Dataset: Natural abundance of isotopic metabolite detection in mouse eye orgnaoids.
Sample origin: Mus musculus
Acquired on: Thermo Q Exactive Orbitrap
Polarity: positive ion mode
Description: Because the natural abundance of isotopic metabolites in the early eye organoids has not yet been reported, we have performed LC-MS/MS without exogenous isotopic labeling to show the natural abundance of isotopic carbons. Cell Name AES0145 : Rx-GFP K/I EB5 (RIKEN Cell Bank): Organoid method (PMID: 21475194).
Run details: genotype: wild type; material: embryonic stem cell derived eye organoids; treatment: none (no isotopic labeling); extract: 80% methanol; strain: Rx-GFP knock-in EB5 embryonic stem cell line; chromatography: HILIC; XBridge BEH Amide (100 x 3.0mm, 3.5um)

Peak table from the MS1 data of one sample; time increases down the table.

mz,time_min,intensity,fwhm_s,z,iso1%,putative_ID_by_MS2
839.335,3.19,8.5e5,8,1,43,
404.206,3.22,1.3e8,7,1,23,C22H30NO6+
387.180,3.22,5.2e7,7,1,24,C22H27O6+
425.135,3.22,1.5e7,8,1,22,
236.113,3.22,9.0e6,11,1,9,
272.258,3.22,7.8e6,7,1,14,C16H34NO2+
208.138,3.22,5.9e6,95,-,-,
409.161,3.22,5.4e6,8,1,21,
790.376,3.22,4.0e6,7,1,49,
267.122,3.22,3.1e6,7,1,12,
121.065,3.22,1.6e6,10,-,-,
811.305,3.22,1.5e6,8,1,50,
597.338,3.22,1.4e6,8,1,36,
105.070,3.22,1.3e6,10,-,-,
223.157,3.22,8.8e5,73,-,-,
620.434,3.22,8.7e5,7,-,-,
330.246,3.25,1.1e6,7,1,25,
445.232,3.25,8.9e5,13,1,27,
132.102,3.27,1.0e7,7,-,-,
279.093,3.27,2.3e6,8,1,18,
393.266,3.30,1.3e6,8,-,-,
192.102,3.30,8.5e5,12,-,-,
288.253,3.33,9.0e6,8,1,16,Lauryl diethanolamide; C16H33NO3 [M+H]+
420.201,3.36,1.5e6,8,1,22,
192.143,3.36,1.0e6,100,-,-,
288.199,3.38,5.9e6,7,1,16,
680.477,3.38,2.1e6,28,1,43,
419.169,3.38,9.0e5,15,1,24,
132.102,3.47,1.1e7,12,-,-,
466.174,3.47,1.4e6,8,1,20,
83.060,3.50,1.2e7,20,-,-,
136.062,3.50,2.1e6,68,-,-,
122.096,3.50,1.9e6,13,1,8,
165.051,3.52,6.8e6,28,-,-,
224.128,3.52,1.0e6,12,1,12,
288.289,3.55,2.0e6,7,1,15,
243.183,3.55,1.0e6,10,2,23,
104.992,3.55,9.2e5,25,-,-,
260.168,3.55,9.1e5,7,-,-,
169.076,3.58,2.4e6,8,1,11,
183.091,3.58,9.3e5,10,1,11,
132.102,3.61,1.1e7,10,-,-,
77.070,3.61,8.6e6,23,-,-,
161.071,3.63,1.2e6,8,-,-,
246.152,3.63,1.1e6,8,-,-,
806.566,3.69,3.4e6,7,1,49,
808.581,3.69,3.2e6,7,1,48,
780.550,3.69,2.0e6,8,1,46,
810.597,3.69,1.4e6,13,1,47,
834.597,3.69,1.3e6,7,1,50,
792.587,3.69,1.2e6,7,1,51,
832.582,3.69,1.1e6,8,1,52,
794.601,3.69,1.0e6,7,1,44,
748.523,3.69,9.0e5,10,1,50,
132.102,3.72,9.4e6,5,-,-,
784.581,3.72,5.8e6,12,1,46,
756.550,3.72,3.5e6,10,1,41,
782.566,3.72,3.0e6,10,1,48,
754.534,3.72,1.2e6,10,1,49,
274.274,3.74,2.2e8,5,1,17,C16H36NO2+
230.247,3.74,1.7e8,5,1,14,
290.268,3.74,1.5e8,7,1,18,C16H36NO3+
312.362,3.74,4.9e7,5,1,21,C21H46N+
340.393,3.74,1.4e7,5,1,23,
284.331,3.74,1.1e7,5,1,20,
186.221,3.74,8.1e6,5,-,-,
496.339,3.74,7.7e6,5,1,26,
522.355,3.74,6.2e6,5,1,26,
300.289,3.74,6.0e6,5,1,18,
258.279,3.74,5.8e6,5,1,19,
304.299,3.74,5.4e6,5,1,22,
524.370,3.74,5.1e6,5,1,30,
394.207,3.74,4.6e6,5,1,17,
332.330,3.74,4.3e6,5,1,24,
388.393,3.74,4.2e6,5,1,26,
302.305,3.74,2.6e6,5,-,-,
318.300,3.74,2.5e6,7,-,-,
363.219,3.74,2.2e6,7,1,21,
480.308,3.74,1.7e6,5,-,-,
223.123,3.74,1.5e6,7,-,-,
286.310,3.74,1.5e6,5,-,-,
288.289,3.74,1.5e6,7,-,-,
384.419,3.74,1.3e6,5,-,-,
494.323,3.74,1.1e6,5,-,-,
265.111,3.74,1.1e6,7,-,-,
326.377,3.74,1.1e6,5,-,-,
298.346,3.74,1.0e6,5,-,-,
466.328,3.74,1.0e6,5,-,-,
552.402,3.74,1.0e6,5,-,-,
468.308,3.74,9.9e5,5,-,-,
244.227,3.74,9.3e5,7,-,-,
390.248,3.74,9.3e5,5,-,-,
728.520,3.74,9.1e5,8,1,46,
334.294,3.74,9.1e5,5,-,-,
368.424,3.77,4.7e7,7,1,28,
732.551,3.77,2.3e7,10,1,40,
758.565,3.77,1.6e7,10,1,43,PC 34:2; C42H80NO8P [M+H]+
704.519,3.77,9.2e6,8,1,39,
730.535,3.77,6.6e6,8,1,43,
706.535,3.77,6.1e6,8,1,40,
678.504,3.77,5.5e6,7,1,41,
746.566,3.77,2.1e6,10,1,38,
718.535,3.77,1.8e6,8,1,46,
380.424,3.77,1.6e6,7,-,-,
744.551,3.77,1.6e6,10,1,47,
184.073,3.77,1.4e6,7,-,-,
362.235,3.77,1.3e6,5,-,-,
366.408,3.77,1.2e6,5,-,-,
718.571,3.77,1.1e6,10,1,50,
703.572,3.77,8.8e5,7,1,30,
692.519,3.77,8.5e5,7,1,39,
744.587,3.77,8.3e5,10,1,39,
760.581,3.80,1.0e7,20,1,42,PC 34:1; C42H82NO8P [M+H]+
786.597,3.80,9.9e6,24,1,48,PC 36:2; C44H84NO8P [M+H]+
772.581,3.80,1.2e6,13,1,46,
77.070,3.91,1.0e7,17,-,-,
132.102,3.91,8.8e6,12,-,-,C6H14NO2+
90.055,3.91,4.1e6,78,-,-,
74.060,3.91,3.3e6,9,-,-,
136.062,3.91,2.5e6,7,1,7,
123.055,3.94,7.9e6,18,-,-,
680.477,4.00,1.6e6,12,1,44,
195.122,4.00,1.6e6,36,1,7,
788.606,4.00,1.3e6,12,1,30,
239.148,4.00,1.2e6,23,1,10,
192.159,4.00,1.0e6,41,1,9,
146.060,4.00,9.2e5,27,1,9,
300.201,4.00,8.8e5,19,-,-,
203.223,4.00,8.4e5,17,-,-,
721.504,4.00,8.4e5,11,1,49,
123.055,4.15,1.0e7,13,-,-,
83.060,4.18,3.2e6,5,-,-,
123.055,4.33,1.9e7,35,-,-,
77.070,4.33,9.7e6,28,-,-,
83.060,4.33,7.1e6,20,-,-,
165.051,4.33,5.0e6,30,-,-,
117.112,4.33,1.9e6,89,-,-,
206.077,4.42,1.2e6,19,-,-,
124.058,4.47,1.2e6,44,-,-,
114.066,4.50,7.6e6,67,-,-,C4H8N3O+
83.060,4.50,7.5e6,30,-,-,
118.086,4.50,4.2e6,52,-,-,
90.055,4.50,3.2e6,14,-,-,
105.042,4.50,1.2e6,35,-,-,
217.104,4.50,1.1e6,35,1,9,
90.055,4.65,2.8e6,16,-,-,
170.081,4.74,4.8e6,5,-,-,
123.055,4.89,1.2e7,9,-,-,
152.070,4.97,1.5e6,10,-,-,C8H10NO2+
123.055,5.03,9.3e6,10,-,-,
171.084,5.09,3.4e6,16,1,2,
152.070,5.09,1.8e6,7,-,-,pyridoxine; C8H11NO3 [M+H-H2O]+
90.055,5.12,2.4e6,26,-,-,
94.045,5.12,8.2e5,35,-,-,
83.060,5.15,8.0e6,34,-,-,
77.070,5.23,5.6e6,26,-,-,
90.091,5.43,1.0e6,8,-,-,
170.081,5.46,6.5e7,33,1,9,C8H11NO3 [M+H]+
167.093,5.46,5.5e6,7,-,-,C7H11N4O+
165.051,5.46,4.3e6,17,-,-,
230.247,5.46,3.3e6,15,1,13,
368.424,5.46,2.2e6,19,1,28,
192.063,5.46,1.0e6,48,1,7,
206.077,5.46,9.6e5,53,1,5,
170.081,5.55,4.6e7,17,-,-,C8H11NO3 [M+H]+
83.060,5.57,9.7e6,28,-,-,
90.091,5.57,1.5e6,19,-,-,
77.070,5.60,8.0e6,14,-,-,
167.093,5.63,8.1e6,14,-,-,C7H11N4O+
165.051,5.66,4.2e6,14,-,-,
90.055,5.72,2.8e6,12,-,-,
203.223,5.83,1.5e6,22,1,8,
120.966,5.83,9.7e5,102,-,-,
146.165,5.86,3.1e6,26,1,7,spermidine; C7H19N3 [M+H]+
77.070,5.89,8.3e6,14,-,-,
170.081,5.92,3.4e7,10,-,-,C8H11NO3 [M+H]+
167.092,5.92,2.4e7,10,-,-,
181.108,5.92,1.1e6,16,1,8,
77.070,5.98,1.2e7,5,-,-,
104.992,5.98,2.0e6,45,1,2,
64.016,5.98,1.8e6,86,-,-,
90.055,6.00,6.0e6,9,-,-,
167.092,6.04,3.1e7,11,1,8,
170.081,6.04,2.5e7,9,-,-,
171.149,6.04,1.1e7,16,1,9,C9H19N2O+
165.051,6.04,6.5e6,24,-,-,
202.180,6.04,4.7e6,16,1,10,4-Hydroxy-1-(2-hydroxyethyl)-2;2;6;6-tetramethylpiperidine; C11H23NO2 [M+H]+
181.028,6.04,1.2e6,28,-,-,
123.055,6.06,1.1e7,55,-,-,
174.131,6.06,1.2e6,142,-,-,
90.055,6.18,7.0e6,9,-,-,
77.070,6.21,1.5e7,18,-,-,
136.062,6.21,3.9e6,28,-,-,
81.045,6.21,1.8e6,71,1,4,
83.060,6.24,1.3e7,35,1,4,
137.046,6.27,3.3e6,9,1,6,
90.055,6.30,6.8e6,19,-,-,
263.096,6.33,4.5e6,17,1,11,C12H14N4OS [M+H]+
77.070,6.50,1.0e7,10,-,-,
146.117,6.55,1.8e6,8,1,6,
83.060,6.72,9.0e6,24,-,-,
136.062,6.75,3.6e6,22,-,-,
77.070,6.78,1.4e7,20,-,-,
123.055,6.78,8.8e6,32,-,-,
93.065,6.78,1.9e6,19,-,-,
150.112,6.78,1.1e6,17,1,5,
130.086,6.81,1.8e6,44,1,9,C6H12NO2+
117.112,6.83,3.0e6,83,-,-,
158.154,6.83,1.8e6,8,1,8,
77.070,6.95,9.6e6,10,-,-,
185.165,7.00,1.3e6,10,1,12,
136.062,7.06,3.6e6,7,-,-,
338.049,7.08,1.0e6,35,-,-,
340.046,7.08,8.2e5,35,-,-,
166.086,7.11,5.1e6,5,-,-,C9H11NO2 [M+H]+
713.064,7.11,5.1e6,37,1,9,
711.067,7.11,4.4e6,37,-,-,
123.055,7.17,7.8e6,15,-,-,
717.058,7.17,2.2e6,37,1,7,
709.070,7.17,2.2e6,37,1,9,
112.050,7.17,9.3e5,33,-,-,
165.113,7.17,8.2e5,15,1,9,
86.096,7.19,4.6e6,42,-,-,C5H12N+
120.081,7.22,2.8e7,5,-,-,C8H10N+
167.089,7.25,1.3e7,8,-,-,
130.097,7.25,1.4e6,8,-,-,
90.055,7.33,1.2e7,29,-,-,
205.097,7.36,3.8e7,26,1,12,Tryptophan; C11H12N2O2 [M+H]+
188.070,7.36,1.7e7,26,1,11,
152.056,7.36,6.2e6,23,1,5,C5H6N5O+
118.065,7.36,1.5e6,28,-,-,
144.080,7.36,9.5e5,28,1,17,
86.096,7.41,3.6e7,10,-,-,
136.062,7.41,4.8e6,13,-,-,
132.095,7.41,1.6e6,27,-,-,
207.112,7.44,1.3e6,19,1,14,
104.110,7.44,1.3e6,13,-,-,
104.110,7.44,9.9e5,11,-,-,
104.107,7.46,1.8e8,10,1,0,
105.110,7.46,1.0e7,11,1,2,
90.091,7.46,5.5e6,29,-,-,
128.071,7.46,2.0e6,53,-,-,
201.133,7.46,1.5e6,32,-,-,
204.105,7.46,1.1e6,21,-,-,
218.121,7.46,1.0e6,24,-,-,
243.183,7.46,9.6e5,10,-,-,
220.136,7.46,8.4e5,18,-,-,
120.081,7.49,7.3e7,21,1,9,C8H10N+
146.027,7.49,2.7e6,10,1,7,
130.050,7.49,2.7e6,16,1,4,
149.059,7.49,1.2e6,21,1,11,
131.049,7.49,1.1e6,19,1,15,
206.120,7.49,9.4e5,16,-,-,
234.148,7.49,9.4e5,19,1,16,
190.086,7.49,9.1e5,23,-,-,
167.083,7.49,8.9e5,21,-,-,
166.086,7.52,2.8e8,16,1,10,C9H11NO2 [M+H]+
86.096,7.52,4.9e7,11,-,-,
147.076,7.52,2.8e6,19,-,-,
112.050,7.52,1.9e6,23,1,5,
103.054,7.52,9.7e5,13,-,-,
166.079,7.55,2.2e6,26,-,-,
132.094,7.55,1.2e6,10,-,-,
76.039,7.55,8.5e5,44,-,-,
220.118,7.57,3.8e7,10,1,10,pantothenic acid; C9H17NO5 [M+H]+
136.061,7.57,5.3e6,14,-,-,
129.066,7.57,4.7e6,32,1,6,C5H9N2O2+
244.092,7.57,2.6e6,21,1,10,
166.093,7.57,1.6e6,21,-,-,
123.055,7.60,8.0e6,26,-,-,
93.065,7.60,3.9e6,70,-,-,
72.081,7.60,2.8e6,69,-,-,
132.108,7.60,2.7e6,27,-,-,
209.092,7.60,1.3e6,21,1,10,
83.060,7.63,8.0e6,26,-,-,
90.091,7.63,7.5e6,19,-,-,
132.096,7.63,6.5e6,21,-,-,
242.099,7.63,4.5e6,13,1,10,
117.112,7.63,2.8e6,29,-,-,
258.073,7.65,2.2e6,11,1,12,
132.097,7.68,5.5e6,31,-,-,
133.099,7.68,2.4e6,14,-,-,
132.085,7.68,9.3e5,19,-,-,
132.102,7.71,8.0e8,34,1,7,
87.100,7.71,5.5e6,32,-,-,
173.128,7.71,4.3e6,31,-,-,
243.183,7.71,1.6e6,10,1,8,
147.112,7.71,1.0e6,79,-,-,
282.048,7.71,9.9e5,16,-,-,
132.107,7.73,5.7e6,32,1,6,
132.142,7.73,8.2e5,13,-,-,
416.259,7.76,1.5e6,21,1,34,
132.106,7.81,4.2e6,27,-,-,
114.128,7.81,1.0e6,34,-,-,
86.096,7.87,9.6e7,24,-,-,C5H12N+
123.055,7.87,8.9e6,18,-,-,
158.117,7.87,2.9e6,68,1,9,
255.118,7.87,2.5e6,24,1,14,
176.066,7.87,1.7e6,23,-,-,
345.186,7.87,1.4e6,24,-,-,
132.111,7.87,1.0e6,29,-,-,
132.119,7.87,9.1e5,24,-,-,
104.107,7.89,1.1e8,14,-,-,
69.070,7.89,9.5e5,31,-,-,
117.112,7.95,2.7e6,11,-,-,
181.028,7.95,1.4e6,40,-,-,
322.054,7.95,1.2e6,23,1,11,
434.216,7.95,8.4e5,11,1,29,
203.223,7.97,1.6e7,18,1,9,
165.051,7.97,8.7e6,35,1,4,
132.097,7.97,3.6e6,13,-,-,
129.139,7.97,1.5e6,47,1,8,
215.223,8.00,3.3e6,21,1,12,
112.112,8.00,1.5e6,32,-,-,
206.077,8.00,1.1e6,52,-,-,
114.066,8.03,1.7e7,92,-,-,C4H8N3O+
200.164,8.03,6.4e6,69,1,11,C11H22NO2+
221.092,8.03,1.5e6,21,1,13,
84.081,8.03,1.2e6,84,-,-,
90.055,8.05,1.7e7,45,1,4,
136.061,8.05,6.1e6,27,-,-,
93.065,8.05,3.6e6,18,-,-,
130.086,8.05,3.5e6,150,-,-,C6H12NO2+
117.112,8.05,3.1e6,133,-,-,
104.071,8.05,2.7e6,95,-,-,
90.091,8.08,9.1e6,52,-,-,
144.149,8.08,1.8e6,149,-,-,
131.118,8.08,1.8e6,11,1,18,
145.133,8.08,8.7e5,121,-,-,
77.070,8.11,1.9e7,35,-,-,
150.058,8.16,1.2e8,23,1,5,Methionine; C5H11NO2S [M+H]+
86.096,8.16,3.2e7,8,-,-,C5H12N+
133.031,8.16,1.9e7,23,1,5,
90.055,8.16,1.5e7,8,-,-,
104.053,8.16,3.8e6,21,1,4,
130.133,8.16,1.0e6,154,-,-,
72.081,8.24,2.4e7,13,-,-,
139.086,8.24,3.3e6,19,1,7,
147.044,8.32,1.1e6,11,-,-,
83.060,8.35,9.7e6,34,-,-,
77.070,8.40,2.0e7,29,-,-,
93.065,8.40,3.0e6,105,-,-,
159.113,8.40,2.6e6,29,1,12,
118.081,8.40,1.4e6,13,-,-,
137.079,8.40,1.1e6,27,-,-,
146.165,8.43,1.2e7,52,1,7,spermidine; C7H19N3 [M+H]+
226.045,8.43,1.2e6,31,1,9,
158.165,8.43,1.1e6,43,-,-,
182.081,8.46,1.4e8,26,1,10,C9H12NO3+
72.081,8.46,4.4e7,8,-,-,
165.054,8.46,1.4e7,26,1,10,
123.044,8.46,3.4e6,26,1,8,
119.049,8.46,1.1e6,26,1,13,
119.083,8.46,8.4e5,14,-,-,
136.075,8.48,1.3e7,26,-,-,C8H10NO+
165.051,8.48,8.2e6,63,-,-,
70.065,8.48,2.9e6,53,-,-,
147.044,8.48,1.4e6,14,1,14,
241.103,8.48,1.2e6,29,1,11,
205.097,8.48,8.5e5,6,-,-,
182.089,8.48,8.2e5,27,-,-,
72.081,8.51,5.4e7,6,-,-,
116.066,8.56,1.1e6,6,-,-,
123.055,8.59,9.8e6,47,-,-,C6H6N2O [M+H]+
118.082,8.59,2.4e6,24,-,-,
116.066,8.59,1.2e6,13,-,-,
118.086,8.62,3.7e8,24,1,0,C5H12NO2+
72.081,8.62,6.7e7,14,1,4,
119.089,8.62,2.1e7,26,1,2,
117.074,8.62,1.3e7,6,1,6,
104.107,8.62,1.3e7,11,-,-,
186.149,8.62,4.6e6,169,1,11,C10H20NO2+
116.074,8.62,2.0e6,21,-,-,
305.124,8.62,1.4e6,8,1,14,
144.102,8.62,1.4e6,81,-,-,
172.133,8.62,1.4e6,99,-,-,
118.090,8.64,2.5e6,26,1,16,
116.075,8.64,2.4e6,34,-,-,
116.066,8.70,1.9e6,10,-,-,
157.097,8.70,1.0e6,32,-,-,
90.055,8.75,1.3e7,6,-,-,
116.076,8.75,8.3e5,34,-,-,
116.066,8.78,2.2e6,24,-,-,
229.154,8.78,1.5e6,23,1,14,
117.068,8.78,9.7e5,36,-,-,
70.065,8.81,1.3e7,19,-,-,
133.105,8.81,5.9e6,10,-,-,
64.016,8.81,2.3e6,103,-,-,
105.042,8.81,1.3e6,103,-,-,
104.107,8.83,3.3e7,8,-,-,C5H14NO+
83.060,8.83,8.6e6,16,-,-,
90.055,8.86,1.2e7,21,-,-,
123.055,8.91,1.0e7,13,-,-,
116.071,8.94,2.8e8,37,1,6,C5H10NO2+
104.107,8.94,5.5e7,16,1,0,C5H14NO+
70.065,8.94,1.4e7,24,1,4,
119.089,8.94,4.4e6,10,-,-,
133.105,8.94,4.4e6,15,-,-,
105.110,8.94,3.2e6,21,1,4,
239.087,8.94,8.2e5,32,-,-,
